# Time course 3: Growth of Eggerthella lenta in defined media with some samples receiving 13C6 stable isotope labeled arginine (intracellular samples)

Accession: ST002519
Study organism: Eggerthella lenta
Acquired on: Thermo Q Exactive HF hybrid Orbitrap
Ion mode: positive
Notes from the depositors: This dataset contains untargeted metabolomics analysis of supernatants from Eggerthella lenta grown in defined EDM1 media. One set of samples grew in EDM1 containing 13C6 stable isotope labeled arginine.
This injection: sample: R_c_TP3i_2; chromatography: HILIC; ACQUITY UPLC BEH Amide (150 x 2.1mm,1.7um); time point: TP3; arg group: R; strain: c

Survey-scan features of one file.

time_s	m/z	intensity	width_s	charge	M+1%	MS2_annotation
67	226.180	3.9e6	2	1	12
67	256.300	3.7e6	1	-	-
67	193.144	3.5e6	1	-	-
67	217.191	2.7e6	2	-	-
67	437.374	2.4e6	2	1	31
67	109.101	2.2e6	2	-	-
67	381.312	1.8e6	1	-	-
67	216.196	1.8e6	1	-	-
67	258.279	1.8e6	1	-	-
67	155.107	1.5e6	2	-	-
67	238.202	1.5e6	1	-	-
67	744.512	1.5e6	2	2	66
67	403.135	1.3e6	3	-	-
67	766.525	1.3e6	2	2	94
67	722.499	1.3e6	3	2	63
67	788.538	1.2e6	2	2	79
67	810.551	1.2e6	2	2	71
67	186.149	1.2e6	3	-	-
67	802.554	9.8e5	2	2	82
67	780.541	9.6e5	2	2	82
67	388.343	9.2e5	1	-	-
67	307.248	7.7e5	1	-	-
67	117.091	7.5e5	1	-	-
67	289.249	7.4e5	1	-	-
67	441.330	7.3e5	2	-	-
67	832.564	7.2e5	2	2	102
67	237.170	6.9e5	1	-	-
67	330.301	6.8e5	2	-	-
67	824.566	6.6e5	2	2	91
67	95.086	6.6e5	4	-	-
67	102.091	6.5e5	3	-	-
67	314.306	6.1e5	2	-	-
67	99.512	6.1e5	6	-	-
67	210.171	6.1e5	1	-	-
67	286.274	5.8e5	2	-	-
67	182.985	6.1e7	33	1	5
67	118.065	1.1e7	9	1	8
67	98.512	7.6e6	3	-	-
67	180.990	3.7e6	33	1	7
67	110.020	2.9e6	3	-	-
67	89.507	1.5e6	3	-	-
67	181.989	1.3e6	53	-	-
67	116.071	1.2e6	8	-	-
67	86.097	1.2e6	6	-	-
67	355.041	1.0e6	11	1	24
67	209.138	8.8e5	2	-	-
67	221.175	8.5e5	2	-	-
67	160.023	7.1e5	7	-	-
67	163.991	6.0e5	3	-	-
67	73.065	6.0e5	3	-	-
67	130.159	5.9e5	2	-	-
68	214.090	3.8e8	11	1	11
68	231.116	2.2e7	10	1	10
68	141.001	7.5e6	10	1	5
68	132.102	3.6e6	201	1	8	C6H14NO2+
68	100.076	3.0e6	12	-	-
68	212.075	2.4e6	4	1	11
68	77.039	1.9e6	11	1	7
68	118.086	1.6e6	10	-	-
68	302.269	1.6e6	2	-	-
68	159.031	1.1e6	11	-	-
68	166.087	9.4e5	11	-	-	C9H12NO2+
68	226.084	8.4e5	2	-	-
68	181.026	7.3e5	2	-	-
68	210.059	7.0e5	4	-	-
68	74.097	3.8e7	2	-	-
69	88.076	9.0e6	2	1	4
69	214.099	2.2e6	11	-	-
69	214.106	9.2e5	11	-	-
71	396.903	1.1e6	3	1	14
71	250.973	8.8e5	3	-	-
72	141.959	6.5e7	3	-	-
72	144.982	3.7e7	5	-	-
72	146.980	1.6e7	5	-	-
72	97.969	1.5e7	5	-	-
72	108.081	1.4e6	2	-	-
72	86.097	1.2e6	4	-	-
72	199.976	1.2e6	8	-	-
72	172.957	6.6e5	9	-	-
72	299.913	6.3e5	6	-	-
72	328.916	8.1e6	7	1	9
72	138.996	6.6e6	36	-	-
72	139.988	2.6e6	54	-	-
72	326.920	1.1e6	14	-	-
72	318.792	1.1e6	8	1	7
72	128.951	5.7e5	37	-	-
73	200.996	5.8e5	8	-	-
74	110.020	2.2e6	4	-	-
74	89.507	7.2e5	5	-	-
74	144.982	3.1e7	16	-	-
74	146.981	1.4e7	16	-	-
74	98.512	4.7e6	5	-	-
74	359.819	1.5e6	7	1	13
74	464.723	5.8e5	6	-	-
75	74.097	2.8e7	3	-	-
75	259.017	2.9e6	2	-	-
75	217.990	1.7e6	2	-	-
75	404.947	6.1e5	2	-	-
76	226.017	9.8e5	2	-	-
76	100.076	2.6e6	4	-	-
77	74.097	2.6e7	4	-	-
77	97.969	1.2e7	9	-	-
77	141.959	5.3e7	13	-	-
77	158.027	8.5e6	24	-	-
78	72.081	1.4e6	20	-	-
78	86.097	1.2e6	16	-	-
80	250.973	2.3e6	6	1	7
80	396.903	1.1e6	5	1	13
80	244.191	6.9e6	2	1	13	C13H26NO3+
80	226.180	4.4e6	2	1	13
80	289.249	6.7e5	2	-	-
82	114.091	4.9e7	10	1	0	C6H12NO+
82	74.097	2.9e7	7	-	-
82	115.095	3.4e6	10	1	3
83	212.165	7.0e5	4	1	14
83	230.176	6.4e5	3	-	-
84	100.076	2.9e6	5	1	7
84	196.170	3.2e7	349	-	-	C12H22NO+
84	74.097	2.7e7	4	1	5
84	198.185	1.4e7	348	-	-
84	97.969	1.1e7	7	-	-
84	60.045	6.0e5	91	-	-
87	174.055	6.3e5	6	-	-
87	98.512	1.6e6	3	-	-
88	96.044	6.3e5	8	-	-
91	146.981	9.9e6	11	-	-
92	141.959	4.5e7	4	-	-
92	97.969	1.0e7	3	-	-
93	144.982	2.2e7	11	-	-
93	103.956	2.3e6	14	-	-
93	223.989	1.1e6	86	-	-
96	170.118	3.7e6	3	1	11	C9H16NO2+
96	188.128	1.7e6	3	1	9
96	187.144	8.1e5	12	1	10
97	113.964	4.3e6	14	-	-
97	100.076	2.8e6	8	-	-
98	195.123	4.8e6	8	1	8
99	158.027	7.0e6	11	-	-
101	146.980	8.7e6	8	-	-
101	151.097	2.1e6	6	1	7	C6H15O4+
102	159.969	5.4e6	99	-	-
102	72.937	9.7e5	10	-	-
102	74.097	2.1e7	9	-	-
102	144.982	1.9e7	7	-	-
102	256.176	9.8e5	5	1	11
102	304.300	7.1e5	2	1	20
103	239.149	1.5e6	6	1	10
106	103.956	1.8e6	3	-	-
106	97.969	8.5e6	19	-	-
106	139.050	1.4e6	4	1	8
106	300.202	1.2e6	10	1	14	C12H26O7 [M+NH4]+
106	121.040	8.3e5	4	1	6
107	86.097	1.2e6	23	-	-
107	74.097	1.9e7	2	-	-
107	118.086	1.5e6	86	-	-
107	72.081	1.1e6	39	-	-
109	141.959	3.7e7	5	-	-
109	144.982	1.7e7	14	-	-
109	146.981	7.8e6	14	-	-
109	103.956	1.8e6	5	-	-
109	344.228	1.3e6	5	1	15	C14H30O8 [M+NH4]+
110	118.065	4.1e6	7	-	-
110	113.964	3.8e6	20	-	-
112	158.027	6.5e6	7	-	-
112	388.254	8.0e5	6	1	18
114	122.097	2.5e6	4	1	8	C8H12N+
114	432.281	5.9e5	6	1	23
118	141.959	3.4e7	8	-	-
118	230.248	1.6e6	3	1	16
119	74.097	1.7e7	6	-	-
120	74.097	1.5e7	2	-	-
121	141.959	3.2e7	8	-	-
121	97.969	7.1e6	10	-	-
121	118.065	4.4e6	12	-	-
122	103.956	1.7e6	11	-	-
123	86.097	1.0e6	13	-	-
124	146.980	7.1e6	6	-	-
124	199.976	3.9e6	7	1	3
124	299.913	9.0e5	8	1	8
125	74.097	1.5e7	5	-	-
125	158.949	1.1e6	7	-	-
126	144.982	1.6e7	6	-	-
126	158.027	6.6e6	22	-	-
126	304.285	1.3e6	20	-	-	C17H38NO3+
128	103.956	1.7e6	5	-	-
128	130.159	9.5e5	11	1	10
128	116.071	7.7e5	12	-	-
130	146.980	6.3e6	5	-	-
130	118.065	4.2e6	7	-	-
130	113.964	3.5e6	15	-	-
131	141.959	3.1e7	5	-	-
131	74.097	1.4e7	3	-	-
132	74.097	1.3e7	2	-	-
135	141.959	2.8e7	3	-	-
135	144.982	1.4e7	4	-	-
135	146.980	6.2e6	4	-	-
135	100.076	2.8e6	34	-	-
137	141.959	2.8e7	4	-	-
137	158.027	6.1e6	4	-	-
137	103.956	1.4e6	22	-	-
